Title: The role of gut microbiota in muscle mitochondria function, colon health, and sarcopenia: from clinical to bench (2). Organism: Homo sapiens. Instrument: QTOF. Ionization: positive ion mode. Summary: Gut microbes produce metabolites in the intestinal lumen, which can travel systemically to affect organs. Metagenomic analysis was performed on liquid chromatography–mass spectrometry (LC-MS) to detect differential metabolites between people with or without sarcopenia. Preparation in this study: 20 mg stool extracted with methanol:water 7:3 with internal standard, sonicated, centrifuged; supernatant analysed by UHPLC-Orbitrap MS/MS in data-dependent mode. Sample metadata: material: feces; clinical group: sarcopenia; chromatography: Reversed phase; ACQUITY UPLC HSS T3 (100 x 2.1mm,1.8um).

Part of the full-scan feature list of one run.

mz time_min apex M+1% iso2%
267.2 5.69 4.0e2 - -
239.2 5.70 4.5e2 - -
303.2 5.70 3.5e2 - -
351.1 5.71 4.3e2 - -
389.1 5.72 7.4e2 - -
320.2 5.72 5.6e2 - -
318.2 5.72 4.1e2 - -
365.2 5.72 3.7e2 - -
540.3 5.73 4.5e2 - -
303.2 5.73 4.4e2 - -
309.2 5.73 4.1e2 - -
351.2 5.73 3.0e2 - -
245.2 5.73 4.3e2 - -
204.1 5.74 9.6e2 - -
315.1 5.74 5.0e2 - -
220.1 5.74 4.8e2 - -
641.3 5.74 3.2e2 - -
365.2 5.76 1.2e3 - -
347.2 5.76 6.2e2 - -
241.1 5.76 2.9e2 - -
516.3 5.77 8.5e2 - -
265.2 5.77 8.4e2 - -
621.3 5.77 4.3e2 - -
349.2 5.77 3.8e2 - -
295.2 5.78 5.6e2 - -
473.2 5.78 3.6e2 - -
237.1 5.78 2.4e2 - -
225.2 5.78 2.9e2 - -
420.2 5.79 3.6e2 - -
209.2 5.80 7.3e2 - -
339.0 5.80 5.1e2 - -
100.0 5.80 3.1e2 - -
300.2 5.81 4.3e2 - -
637.3 5.81 4.2e2 - -
108.0 5.82 2.8e2 - -
283.2 5.83 4.3e2 - -
225.2 5.83 3.8e2 - -
275.2 5.84 1.1e3 - -
309.2 5.84 5.0e2 - -
400.4 5.84 3.8e2 - -
419.2 5.84 3.3e2 - -
235.1 5.84 2.6e2 - -
621.3 5.85 4.0e2 - -
241.1 5.85 3.2e2 - -
349.2 5.86 4.4e2 - -
187.1 5.86 2.9e2 - -
335.2 5.87 4.5e2 - -
323.2 5.88 7.0e2 - -
83.0 5.88 3.0e2 - -
321.1 5.88 9.2e2 - -
295.2 5.88 6.9e2 - -
343.1 5.88 3.0e2 - -
468.2 5.89 1.2e3 35 -
596.3 5.89 3.8e2 - -
186.1 5.89 3.1e2 - -
609.3 5.90 1.0e3 38 -
631.3 5.90 5.9e2 - -
303.1 5.90 3.8e2 - -
335.2 5.90 3.2e2 - -
547.4 5.91 2.5e2 - -
213.1 5.93 3.9e2 - -
635.3 5.93 3.9e2 - -
605.3 5.93 3.8e2 - -
309.2 5.93 4.9e2 - -
353.2 5.93 4.5e2 - -
81.1 5.93 4.1e2 - -
259.1 5.95 1.1e3 - -
629.3 5.95 1.0e3 36 -
335.2 5.95 4.0e2 - -
427.2 5.95 3.6e2 - -
318.2 5.96 4.6e2 - -
623.3 5.96 3.9e2 - -
378.2 5.96 3.3e2 - -
187.1 5.96 2.9e2 - -
303.2 5.98 3.1e2 - -
420.2 5.98 1.2e3 31 -
265.2 5.98 8.5e2 - -
583.3 5.98 5.0e2 - -
241.2 5.98 4.2e2 - -
585.3 5.98 3.6e2 - -
253.2 5.98 2.8e2 - -
214.2 5.98 2.5e2 - -
484.2 5.99 1.5e3 31 -
506.2 5.99 8.2e2 - -
295.2 5.99 7.3e2 - -
353.1 5.99 7.2e2 - -
159.0 5.99 4.9e2 - -
349.2 5.99 4.5e2 - -
325.2 5.99 4.0e2 - -
299.1 5.99 3.7e2 - -
225.2 5.99 3.1e2 - -
108.0 5.99 2.7e2 - -
263.2 6.00 4.0e2 - -
367.2 6.00 3.1e2 - -
615.3 6.00 2.9e2 - -
181.0 6.01 1.4e3 - -
389.1 6.01 8.1e2 - -
335.2 6.01 4.9e2 - -
351.2 6.01 3.5e2 - -
107.1 6.01 3.2e2 - -
311.2 6.01 2.7e2 - -
81.0 6.02 2.7e2 - -
229.1 6.02 2.5e2 - -
321.1 6.03 8.1e2 - -
397.1 6.03 5.5e2 - -
309.2 6.03 5.3e2 - -
470.3 6.03 4.9e2 - -
365.2 6.03 4.6e2 - -
621.3 6.03 3.7e2 - -
321.2 6.03 2.8e2 - -
281.2 6.04 4.0e2 - -
360.2 6.04 4.0e2 - -
241.2 6.04 3.6e2 - -
275.2 6.05 1.3e3 - -
297.2 6.05 5.9e2 - -
363.2 6.05 5.0e2 - -
194.0 6.06 3.1e2 - -
241.1 6.07 3.5e2 - -
344.1 6.08 4.7e2 - -
329.1 6.08 6.3e2 - -
483.3 6.09 1.1e3 - -
715.3 6.10 5.4e2 - -
681.2 6.10 4.7e2 - -
373.1 6.11 4.3e2 - -
108.0 6.11 3.4e2 - -
420.2 6.11 3.1e2 - -
303.2 6.12 1.7e3 - -
319.2 6.12 1.4e3 - -
601.3 6.12 1.4e3 - -
602.3 6.12 1.2e3 - -
716.3 6.12 8.2e2 - -
623.3 6.12 5.2e2 - -
246.1 6.12 4.9e2 - -
619.3 6.12 3.6e2 - -
374.2 6.12 3.3e2 - -
339.0 6.13 5.1e2 - -
459.3 6.13 9.3e2 - -
257.0 6.15 1.5e3 - -
714.3 6.15 1.2e3 - -
363.2 6.15 7.3e2 - -
247.1 6.17 7.1e2 - -
347.1 6.17 6.5e2 - -
232.1 6.17 6.0e2 - -
263.0 6.17 5.8e2 - -
422.2 6.17 5.0e2 - -
317.1 6.18 5.6e2 - -
623.3 6.19 8.3e2 - -
247.1 6.19 5.1e2 - -
527.3 6.20 6.1e2 - -
89.1 6.20 5.2e2 - -
619.3 6.20 4.8e2 - -
347.2 6.20 2.3e2 - -
385.1 6.21 3.9e2 - -
287.1 6.21 3.6e2 - -
257.2 6.21 3.6e2 - -
306.1 6.22 4.3e2 - -
285.1 6.22 4.2e2 - -
286.1 6.22 3.5e2 - -
222.2 6.22 9.3e2 - -
590.3 6.23 9.5e2 - -
145.1 6.24 4.8e2 - -
529.9 6.26 2.8e2 - -
365.2 6.27 3.1e2 - -
323.2 6.27 7.6e2 - -
349.2 6.27 3.6e2 - -
473.2 6.29 4.6e2 - -
595.3 6.30 1.4e3 - -
543.3 6.30 4.5e2 - -
241.2 6.33 3.6e2 - -
227.2 6.33 2.7e2 - -
230.2 6.35 1.0e3 - -
247.2 6.35 8.6e2 - -
393.2 6.35 8.5e2 - -
260.3 6.35 4.0e2 - -
615.2 6.35 3.0e2 - -
293.2 6.37 4.4e2 - -
500.2 6.39 7.3e2 - -
368.2 6.39 5.2e2 - -
482.2 6.39 4.4e2 - -
241.2 6.39 4.3e2 - -
267.2 6.42 2.8e2 - -
605.3 6.43 8.2e2 46 -
406.4 6.43 7.1e2 - -
311.2 6.44 3.0e2 - -
615.3 6.44 2.6e2 - -
627.3 6.45 3.0e2 - -
95.1 6.46 3.8e2 - -
611.3 6.47 1.6e3 38 -
303.2 6.47 1.2e3 - -
294.1 6.47 6.6e2 - -
609.3 6.48 3.9e2 - -
286.1 6.48 3.7e2 - -
442.2 6.49 1.5e3 28 -
285.1 6.49 6.1e2 - -
295.1 6.50 1.2e3 - -
613.3 6.50 1.1e3 43 -
608.3 6.52 3.1e2 - -
229.2 6.53 4.5e2 - -
468.4 6.53 3.0e2 - -
484.2 6.54 8.0e2 - -
